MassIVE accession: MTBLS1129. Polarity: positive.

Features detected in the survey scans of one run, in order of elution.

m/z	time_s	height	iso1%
308.955	102	3.9e3	-
274.965	102	5.0e3	-
289.926	103	7.0e3	-
185.559	103	4.3e3	-
187.056	103	1.4e4	-
162.008	103	7.3e3	-
291.964	103	4.1e3	-
220.023	103	1.4e4	-
118.123	103	1.1e4	-
108.537	103	5.7e3	-
282.907	103	2.8e3	-
254.997	104	5.5e3	-
239.966	104	4.2e3	-
275.987	104	3.3e3	-
257.979	104	1.4e4	-
258.979	104	2.9e3	-
204.045	104	4.5e3	-
338.948	104	4.1e3	-
147.990	104	3.2e3	-
79.019	105	1.3e4	-
173.000	105	3.7e3	-
160.987	105	1.8e4	-
188.058	105	2.7e3	-
255.000	105	5.3e3	-
247.167	105	2.7e3	-
334.027	106	1.4e4	23
112.050	106	1.2e4	-
629.099	106	9.5e3	-
382.518	106	5.4e3	33
667.043	106	4.8e3	27
518.056	106	4.5e3	16
315.057	106	3.0e3	26
326.039	106	2.9e3	35
221.002	106	2.8e3	-
291.058	107	1.5e4	-
293.073	107	1.3e4	12
250.080	107	5.1e3	-
375.113	107	4.4e3	18
262.163	107	3.2e3	-
159.027	107	9.3e3	-
920.272	108	5.2e3	67
309.166	108	5.0e3	32
328.142	108	3.8e3	33
290.944	108	1.2e4	-
350.662	108	6.1e3	33
254.997	108	4.1e3	-
275.987	108	2.9e3	-
338.949	108	2.8e3	-
350.658	108	5.7e3	36
282.907	108	2.8e3	-
362.087	109	7.3e3	-
272.936	109	4.8e3	-
294.044	109	5.1e3	-
549.132	109	3.5e3	-
239.966	110	4.7e3	-
385.223	110	3.9e3	38
297.106	110	3.6e3	-
246.206	110	4.3e3	-
192.066	110	1.3e4	-
146.059	110	7.4e3	-
209.093	110	7.3e3	-
167.012	111	8.7e3	-
209.090	111	7.4e3	-
174.053	111	3.1e3	-
271.916	111	2.8e3	-
467.575	111	7.7e3	-
351.165	111	3.4e3	-
478.566	111	2.7e3	-
486.544	112	6.3e3	-
334.520	112	1.4e4	-
338.048	112	1.1e4	28
383.009	112	6.3e3	-
271.670	112	3.4e3	-
374.009	112	3.2e3	-
269.354	112	3.0e3	-
392.015	112	2.6e3	-
691.058	112	1.3e4	19
388.010	112	1.1e4	28
278.071	112	1.1e4	-
652.059	112	9.5e3	-
397.011	112	8.5e3	31
375.551	112	7.5e3	28
330.058	112	6.5e3	-
560.340	112	5.4e3	34
280.674	112	5.3e3	32
367.563	112	5.0e3	26
675.087	112	4.9e3	-
347.044	112	4.3e3	-
672.088	112	4.0e3	-
660.569	112	3.8e3	-
582.320	112	3.6e3	-
380.018	112	3.4e3	42
389.027	112	2.8e3	-
324.063	113	7.2e3	-
397.016	113	6.7e3	40
268.103	113	5.4e3	-
574.127	113	4.8e3	-
405.009	113	4.7e3	79
252.110	113	3.9e3	-
574.015	113	3.8e3	-
680.076	113	3.7e3	49
307.063	113	1.8e4	-
335.056	113	1.4e4	24
556.002	113	1.2e4	-
518.056	113	1.1e4	15
294.536	113	8.3e3	-
363.034	113	7.9e3	-
324.057	113	7.3e3	-
420.079	113	5.2e3	-
396.004	113	5.0e3	69
373.004	113	3.9e3	-
323.038	113	3.8e3	-
236.992	113	3.4e3	-
135.030	113	3.4e3	-
558.060	113	3.3e3	-
383.550	113	3.2e3	-
572.096	113	3.1e3	-
247.167	113	3.1e3	-
688.077	113	2.8e3	-
365.018	113	2.6e3	-
707.049	113	8.7e3	20
490.569	113	5.2e3	47
632.095	113	3.9e3	39
462.003	113	3.1e3	-
124.086	113	3.1e3	-
498.553	114	1.8e4	45
310.176	114	1.2e4	18
517.526	114	7.1e3	-
487.576	114	6.3e3	44
506.552	114	4.5e3	44
493.293	114	3.3e3	-
509.540	114	2.7e3	51
263.071	114	1.6e4	-
487.041	114	9.0e3	-
254.161	114	5.7e3	-
506.016	114	3.6e3	-
455.542	114	2.9e3	-
654.096	114	1.7e4	21
468.068	114	7.2e3	34
251.045	114	5.6e3	-
935.119	114	4.7e3	27
692.043	114	4.4e3	-
486.283	114	3.1e3	52
973.067	114	3.0e3	-
267.029	114	1.5e4	-
119.073	114	1.3e4	-
333.991	114	1.2e4	-
131.049	114	1.1e4	-
204.033	114	1.0e4	-
93.070	114	8.3e3	10
453.065	114	7.2e3	22
391.092	114	5.7e3	-
245.061	114	5.6e3	-
210.051	114	5.0e3	-
233.552	114	4.2e3	-
272.021	114	4.2e3	-
388.087	114	3.0e3	62
107.050	114	2.6e3	-
102.047	115	1.7e4	-
91.054	115	1.5e4	7
188.068	115	1.0e4	-
302.000	115	8.9e3	-
234.059	115	8.7e3	-
572.133	115	7.9e3	-
77.039	115	6.9e3	-
117.057	115	4.4e3	-
467.076	115	3.3e3	-
393.026	115	2.7e3	-
279.092	115	7.5e3	-
294.536	115	6.4e3	-
447.594	115	4.7e3	-
588.065	115	4.2e3	-
466.568	115	3.4e3	-
992.296	115	2.7e3	76
439.597	115	1.1e4	-
458.571	115	6.6e3	-
592.608	115	4.5e3	-
491.584	115	4.3e3	40
266.073	115	4.0e3	-
510.556	115	2.7e3	38
314.047	116	8.5e3	27
476.037	116	8.0e3	17
447.058	116	5.5e3	-
611.105	116	5.0e3	-
438.088	116	4.3e3	-
414.269	116	3.6e3	-
480.072	116	3.4e3	38
611.579	116	3.1e3	108
323.052	116	2.9e3	-
595.125	116	2.8e3	-
295.075	116	2.6e3	-
462.102	116	1.5e4	16
287.076	116	6.5e3	-
315.056	116	6.3e3	26
600.607	116	3.1e3	50
428.085	116	3.0e3	-
440.089	116	1.2e4	34
459.065	116	6.9e3	44
357.249	116	6.2e3	-
479.288	116	3.8e3	-
